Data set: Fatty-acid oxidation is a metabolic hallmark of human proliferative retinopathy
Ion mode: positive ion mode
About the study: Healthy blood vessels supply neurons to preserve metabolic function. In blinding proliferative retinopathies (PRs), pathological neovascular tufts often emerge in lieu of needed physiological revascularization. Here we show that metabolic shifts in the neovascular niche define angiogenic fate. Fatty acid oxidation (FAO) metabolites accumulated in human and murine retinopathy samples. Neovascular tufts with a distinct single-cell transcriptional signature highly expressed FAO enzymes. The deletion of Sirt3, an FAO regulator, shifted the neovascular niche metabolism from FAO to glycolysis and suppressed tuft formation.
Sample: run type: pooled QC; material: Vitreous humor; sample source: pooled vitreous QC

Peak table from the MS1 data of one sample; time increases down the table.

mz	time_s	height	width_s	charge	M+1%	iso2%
355.284	107	3.2e5	5	-	-	-
734.276	107	3.1e5	4	-	-	-
105.033	107	2.9e5	6	-	-	-
425.144	107	2.2e5	4	-	-	-
307.263	107	1.9e5	6	-	-	-
583.215	107	1.8e5	4	-	-	-
367.284	107	1.5e5	5	-	-	-
225.221	107	1.4e5	11	-	-	-
365.268	107	1.4e5	4	-	-	-
311.128	107	1.2e5	2	-	-	-
211.206	107	1.1e5	6	-	-	-
342.264	107	1.1e5	3	-	-	-
686.265	107	1.1e5	3	-	-	-
148.025	107	1.0e5	4	-	-	-
167.034	107	1.1e6	3	-	-	-
123.079	107	9.2e5	3	-	-	-
241.216	107	6.2e5	5	-	-	-
149.060	107	6.0e5	6	-	-	-
614.244	107	4.6e5	4	1	35	-
362.217	107	4.6e5	9	-	-	-
183.174	107	1.7e5	8	-	-	-
485.238	107	1.5e5	4	-	-	-
273.221	107	1.4e5	6	-	-	-
341.268	107	1.3e5	6	-	-	-
370.150	107	1.3e5	2	-	-	-
358.295	107	1.2e5	3	-	-	-
206.154	107	1.2e5	2	-	-	-
280.235	107	1.2e5	8	-	-	-
295.227	108	1.7e6	5	1	19	-
309.112	108	7.4e5	4	1	21	-
341.196	108	6.4e5	9	1	20	-
245.175	108	5.6e5	4	-	-	-
430.243	108	4.9e5	5	1	26	-
502.264	108	4.3e5	7	-	-	-
239.200	108	3.8e5	10	-	-	-
267.232	108	3.2e5	8	-	-	-
370.355	108	2.8e5	5	-	-	-
335.219	108	2.7e5	5	-	-	-
177.055	108	2.4e5	5	-	-	-
299.222	108	2.3e5	6	-	-	-
223.206	108	2.1e5	7	-	-	-
195.174	108	2.0e5	8	-	-	-
323.258	108	1.9e5	8	-	-	-
237.221	108	1.8e5	8	-	-	-
225.091	108	1.6e5	3	-	-	-
291.232	108	1.5e5	8	-	-	-
249.221	108	1.5e5	8	-	-	-
338.341	108	1.5e5	4	-	-	-
302.232	108	1.4e5	7	-	-	-
502.243	108	1.5e6	4	1	28	-
171.101	108	1.0e6	9	-	-	-
330.264	108	9.0e5	4	1	20	-
277.216	108	6.0e5	6	1	20	-
333.075	108	4.2e5	3	-	-	-
151.148	108	3.7e5	11	-	-	-
270.279	108	3.5e5	4	-	-	-
283.079	108	2.9e5	5	-	-	-
165.164	108	2.8e5	10	-	-	-
283.227	108	2.6e5	8	-	-	-
492.223	108	2.4e5	3	-	-	-
435.295	108	2.4e5	4	-	-	-
315.195	108	2.3e5	3	-	-	-
289.216	108	2.2e5	6	-	-	-
235.206	108	2.1e5	9	-	-	-
597.218	108	2.0e5	4	-	-	-
205.195	108	1.7e5	12	-	-	-
355.248	108	1.5e5	5	-	-	-
193.195	108	1.3e5	8	-	-	-
619.200	108	1.1e5	3	-	-	-
227.200	109	1.0e6	5	1	19	-
313.237	109	8.3e5	5	1	21	-
324.196	109	5.0e5	4	-	-	-
213.185	109	4.6e5	5	-	-	-
435.201	109	4.4e5	4	-	-	-
283.190	109	4.3e5	8	-	-	-
194.117	109	4.3e5	4	-	-	-
225.185	109	3.7e5	13	-	-	-
269.211	109	3.4e5	9	-	-	-
221.190	109	2.8e5	8	-	-	-
293.211	109	2.7e5	10	-	-	-
346.222	109	2.4e5	9	-	-	-
339.253	109	1.8e5	4	-	-	-
311.258	109	1.5e5	8	-	-	-
351.253	109	1.5e5	6	-	-	-
369.263	109	1.4e5	7	-	-	-
458.274	109	1.0e5	3	-	-	-
169.159	109	1.0e5	6	-	-	-
324.137	109	1.3e6	4	1	15	-
267.195	109	1.1e6	6	1	16	-
322.180	109	1.1e6	4	1	26	-
180.102	109	6.2e5	4	-	-	-
301.201	109	5.9e5	5	-	-	-
255.195	109	4.8e5	6	-	-	-
251.200	109	4.1e5	12	-	-	-
265.216	109	3.4e5	7	-	-	-
311.222	109	2.9e5	9	-	-	-
281.211	109	2.9e5	8	-	-	-
287.200	109	1.7e5	4	-	-	-
318.227	109	1.2e5	4	-	-	-
363.214	110	1.1e6	4	1	18	-
219.195	110	9.5e5	4	-	-	-
386.290	110	9.1e5	4	1	17	-
341.232	110	8.9e5	4	1	22	-
359.198	110	8.5e5	5	-	-	-
221.153	110	7.7e5	7	1	14	-
235.169	110	7.2e5	8	1	14	-
273.185	110	6.9e5	5	-	-	-
209.190	110	4.2e5	7	-	-	-
379.188	110	4.1e5	5	-	-	-
207.174	110	3.3e5	12	-	-	-
285.206	110	3.2e5	7	-	-	-
219.138	110	2.9e5	7	-	-	-
233.154	110	2.6e5	8	-	-	-
263.201	110	2.5e5	8	-	-	-
115.039	110	2.4e5	5	-	-	-
322.186	110	2.4e5	7	-	-	-
217.143	110	2.4e5	5	-	-	-
553.186	110	2.1e5	5	-	-	-
399.191	110	2.1e5	5	-	-	-
408.223	110	1.9e5	7	-	-	-
275.200	110	1.7e5	12	-	-	-
319.227	110	1.7e5	5	-	-	-
294.154	110	1.7e5	4	-	-	-
177.164	110	1.6e5	10	-	-	-
187.112	110	1.5e5	4	-	-	-
189.164	110	1.5e5	15	-	-	-
284.141	110	1.5e5	2	-	-	-
89.563	110	1.4e5	2	-	-	-
145.086	110	1.3e5	4	-	-	-
231.138	110	1.2e5	4	-	-	-
490.264	110	1.2e5	5	-	-	-
474.269	110	1.2e5	4	-	-	-
337.237	110	1.1e5	3	-	-	-
172.105	110	1.0e5	6	-	-	-
334.186	110	1.3e6	6	1	16	-
478.205	110	6.7e5	5	1	27	-
449.149	110	5.0e5	4	-	-	-
199.133	110	4.0e5	9	-	-	-
191.179	110	3.7e5	8	-	-	-
265.180	110	3.2e5	11	-	-	-
353.122	110	2.7e5	12	-	-	-
361.195	110	2.2e5	5	-	-	-
360.238	110	1.7e5	7	-	-	-
166.086	110	1.6e5	3	-	-	-
383.243	110	1.5e5	8	-	-	-
369.227	110	1.2e5	7	-	-	-
236.222	110	1.2e5	2	-	-	-
253.180	111	1.0e6	9	1	19	16
227.091	111	6.7e5	5	-	-	-
388.160	111	6.0e5	4	-	-	-
327.008	111	5.4e5	4	-	-	-
329.005	111	5.0e5	4	-	-	-
299.113	111	4.9e5	4	-	-	-
377.209	111	3.8e5	5	-	-	-
371.133	111	3.1e5	4	-	-	-
376.196	111	2.9e5	6	-	-	-
252.997	111	1.7e5	3	-	-	-
313.201	111	1.7e5	6	-	-	-
353.269	111	1.6e5	8	-	-	-
247.169	111	1.4e5	7	-	-	-
351.216	111	1.2e5	7	-	-	-
476.285	111	1.2e5	7	-	-	-
414.285	111	1.1e5	4	-	-	-
446.275	111	1.1e5	6	-	-	-
252.167	111	1.1e5	4	-	-	-
113.060	111	1.5e6	12	-	-	-
223.169	111	6.0e5	7	-	-	-
219.174	111	5.8e5	8	-	-	-
179.143	111	4.1e5	8	-	-	-
299.185	111	3.9e5	5	-	-	-
153.127	111	3.9e5	10	-	-	-
360.201	111	3.7e5	7	-	-	-
127.112	111	3.4e5	14	-	-	-
243.159	111	3.4e5	6	-	-	-
288.180	111	3.3e5	6	-	-	-
336.201	111	2.4e5	4	-	-	-
141.127	111	2.4e5	8	-	-	-
418.243	111	2.3e5	8	-	-	-
257.175	111	2.2e5	7	-	-	-
316.212	111	2.1e5	8	-	-	-
374.254	111	1.8e5	7	-	-	-
402.248	111	1.6e5	7	-	-	-
317.196	111	1.5e5	5	-	-	-
404.264	111	1.4e5	7	-	-	-
238.188	111	1.3e5	5	-	-	-
343.211	111	1.2e5	5	-	-	-
402.212	111	1.2e5	5	-	-	-
147.080	111	1.1e5	5	-	-	-
381.263	111	1.1e5	3	-	-	-
416.264	111	1.0e5	3	-	-	-
174.149	112	1.3e6	4	-	-	-
157.086	112	7.5e5	8	-	-	-
239.164	112	5.3e5	8	-	-	-
271.190	112	5.0e5	4	-	-	-
265.104	112	4.7e5	4	-	-	-
301.164	112	4.0e5	7	-	-	-
271.154	112	3.8e5	7	-	-	-
159.065	112	3.7e5	3	-	-	-
304.175	112	3.3e5	7	-	-	-
167.143	112	3.1e5	8	-	-	-
